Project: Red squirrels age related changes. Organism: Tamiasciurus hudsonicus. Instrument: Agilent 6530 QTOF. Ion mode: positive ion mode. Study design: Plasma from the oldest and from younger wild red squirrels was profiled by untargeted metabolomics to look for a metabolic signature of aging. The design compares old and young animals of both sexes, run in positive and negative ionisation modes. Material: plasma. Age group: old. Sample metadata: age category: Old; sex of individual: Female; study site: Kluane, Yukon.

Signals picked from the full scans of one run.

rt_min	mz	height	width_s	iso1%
28.77	659.526	3.9e3	13	55
28.78	672.574	5.0e3	11	-
28.79	855.742	6.6e3	50	-
28.80	929.766	1.6e4	138	-
28.80	887.708	3.1e3	30	-
28.82	933.737	4.1e3	29	74
28.83	883.772	7.9e3	55	-
28.84	895.741	4.6e3	46	66
28.84	965.723	3.4e3	105	-
28.85	393.298	2.8e3	141	-
28.87	914.811	4.7e3	51	-
28.87	884.776	4.6e3	50	-
28.87	158.999	2.9e3	41	-
28.91	829.715	8.0e3	10	-
28.92	901.800	1.6e4	48	-
28.92	912.801	3.1e3	15	-
28.92	601.520	4.3e3	54	-
28.92	915.800	3.2e3	22	-
28.94	182.973	4.7e3	26	-
28.94	830.716	4.5e3	10	37
28.96	899.027	1.0e4	20	-
28.96	931.034	8.6e3	22	-
28.96	830.934	4.1e3	7	-
28.97	672.580	3.0e3	4	-
28.98	921.749	7.7e3	54	-
29.00	881.991	6.2e3	36	-
29.00	939.009	5.6e3	22	-
29.00	176.966	4.5e3	11	-
29.00	887.949	3.0e3	33	-
29.01	140.999	1.0e4	35	-
29.01	173.974	5.9e3	35	-
29.01	932.026	4.6e3	13	-
29.02	930.037	1.3e4	29	-
29.02	938.001	8.1e3	33	-
29.02	138.976	3.4e3	35	-
29.03	949.994	1.8e4	32	-
29.03	884.009	7.8e3	36	-
29.03	916.039	2.7e3	4	65
29.04	99.965	1.2e4	35	-
29.04	182.987	4.8e3	16	-
29.05	145.960	1.5e4	35	9
29.05	186.997	1.3e4	35	12
29.06	601.661	4.2e3	35	-
29.06	940.013	3.1e3	23	-
29.06	305.067	2.8e3	8	-
29.07	903.045	7.2e3	35	-
29.07	856.970	4.2e3	34	52
29.08	715.711	4.9e3	11	51
29.08	946.026	2.8e3	31	-
29.09	945.035	3.3e3	32	-
29.09	167.078	3.1e3	32	-
29.11	929.073	1.3e4	33	-
29.11	142.995	4.2e3	35	-
29.12	855.967	6.1e3	35	-
29.12	169.995	5.3e3	35	-
29.12	159.991	4.9e3	35	-
29.12	950.994	1.2e4	35	-
29.12	885.013	4.5e3	35	-
29.12	133.933	4.1e3	40	-
29.12	143.036	3.6e3	35	-
29.15	369.419	5.9e3	35	-
29.15	896.984	4.2e3	35	-
29.16	98.957	3.1e3	35	-
29.17	894.956	6.1e3	16	-
29.17	735.774	5.2e3	11	51
29.18	671.736	7.8e3	32	50
29.18	916.051	3.6e3	16	-
29.19	935.993	4.1e3	14	-
29.19	718.731	4.1e3	20	-
29.20	895.973	6.0e3	28	-
29.22	922.258	8.5e3	35	-
29.22	717.726	8.4e3	19	-
29.22	875.945	1.2e4	33	-
29.22	915.056	4.9e3	39	-
29.24	305.068	3.4e3	22	-
29.25	159.007	3.1e3	35	-
29.27	891.953	2.8e3	35	-
29.27	876.950	7.2e3	35	-
29.29	733.730	3.4e3	22	-
29.30	685.710	7.5e3	10	50
29.32	902.043	1.6e4	35	-
29.32	927.990	1.8e4	35	-
29.32	921.016	1.0e4	33	-
29.32	931.025	8.1e3	15	-
29.32	949.053	4.4e3	35	-
29.33	894.983	3.2e3	13	-
29.33	609.141	3.0e3	35	-
29.35	925.024	6.0e3	32	-
29.35	101.961	4.6e3	35	-
29.36	870.935	1.2e4	13	58
29.36	892.940	3.0e3	15	-
29.37	923.011	5.3e3	34	-
29.37	155.011	3.3e3	35	-
29.37	933.029	3.1e3	36	-
29.38	932.015	5.4e3	21	-
29.39	158.020	3.4e3	35	-
29.40	935.991	1.2e4	12	63
29.40	167.022	7.0e3	35	-
29.40	910.008	6.6e3	35	-
29.42	952.001	9.9e3	37	-
29.42	933.985	4.6e3	33	-
29.43	74.088	4.1e3	35	-
29.44	924.013	8.8e3	32	-
29.44	916.043	3.3e3	24	-
29.46	913.979	2.8e3	20	-
29.47	703.739	1.8e4	9	51
29.47	911.003	3.5e3	28	-
29.47	698.778	3.3e3	10	-
29.47	931.766	4.9e3	3	-
29.48	176.966	4.9e3	24	-
29.49	877.956	5.4e3	34	-
29.50	141.964	1.2e4	35	-
29.54	903.747	1.9e4	4	-
29.54	145.954	1.3e4	3	12
29.54	901.796	1.2e4	3	-
29.54	908.771	9.0e3	9	-
29.54	920.769	8.4e3	3	-
29.54	924.773	5.2e3	3	-
29.54	142.989	3.8e3	3	-
29.54	74.097	3.7e3	3	-
29.54	155.004	2.9e3	3	-
29.54	932.778	2.9e3	3	-
29.55	141.959	1.2e4	3	-
29.55	928.815	1.1e4	3	-
29.55	140.995	8.7e3	3	-
29.55	921.763	7.8e3	4	54
29.55	159.983	4.5e3	3	-
29.55	182.974	4.5e3	3	-
29.55	101.965	4.2e3	3	-
29.55	953.756	3.7e3	3	60
29.55	937.748	3.4e3	3	-
29.55	881.752	3.3e3	4	-
29.55	701.551	3.2e3	3	-
29.56	875.714	1.1e4	3	68
29.56	99.969	1.0e4	3	-
29.56	929.788	1.0e4	3	-
29.56	909.755	5.3e3	3	-
29.56	919.746	3.4e3	4	-
29.56	138.971	3.1e3	3	-
29.58	903.990	1.7e4	3	67
29.58	703.740	7.1e3	3	-
29.58	899.026	3.5e3	3	-
29.62	186.982	1.2e4	3	-
29.62	904.751	1.0e4	5	-
29.62	951.745	8.1e3	3	-
29.62	949.743	6.8e3	3	67
29.62	923.764	6.4e3	3	70
29.62	176.953	4.3e3	3	-
29.62	934.745	3.1e3	3	-
29.62	99.969	1.1e4	3	-
29.62	140.995	9.4e3	3	-
29.62	921.762	7.7e3	3	-
29.62	879.742	7.1e3	5	-
29.62	701.552	4.6e3	3	-
29.62	182.973	4.4e3	3	-
29.62	133.931	3.7e3	5	-
29.62	720.581	2.9e3	3	-
29.62	158.012	2.8e3	3	-
29.63	900.804	1.6e4	3	-
29.63	931.761	6.2e3	4	53
29.63	902.790	5.7e3	3	-
29.63	101.965	4.1e3	3	-
29.63	953.760	3.8e3	3	-
29.63	74.097	3.3e3	3	-
29.66	934.999	3.6e3	5	-
29.66	702.729	2.9e3	5	-
29.67	950.002	6.6e3	5	71
29.67	159.991	4.3e3	5	20
29.67	910.002	5.7e3	9	-
29.67	173.974	5.3e3	5	-
29.67	884.010	4.8e3	5	66
29.67	182.989	4.7e3	5	-
29.67	305.068	3.2e3	4	-
29.68	901.045	1.6e4	5	-
29.68	855.968	4.4e3	5	-
29.68	919.991	3.3e3	5	-
29.69	174.970	7.3e3	5	-
29.69	169.995	5.1e3	5	-
29.69	671.740	4.8e3	5	-
29.69	893.993	4.2e3	9	-
29.69	685.724	3.8e3	5	-
29.69	74.088	3.5e3	5	-
29.69	143.037	3.3e3	5	-
29.69	155.012	3.1e3	5	-
29.69	138.976	3.1e3	5	-
29.70	902.035	1.2e4	5	-
29.70	909.016	8.3e3	5	-
29.70	925.023	4.6e3	5	-
29.70	142.995	4.0e3	5	-
29.70	933.014	3.9e3	4	-
29.71	186.998	1.1e4	5	-
29.71	140.999	9.1e3	5	-
29.71	167.022	6.7e3	5	-
29.71	369.420	5.4e3	5	-
29.71	954.017	4.4e3	6	-
29.71	917.984	3.4e3	5	-
29.71	717.737	3.3e3	3	-
29.71	911.008	3.1e3	3	-
29.73	927.741	1.6e4	2	-
29.73	951.743	1.0e4	4	-
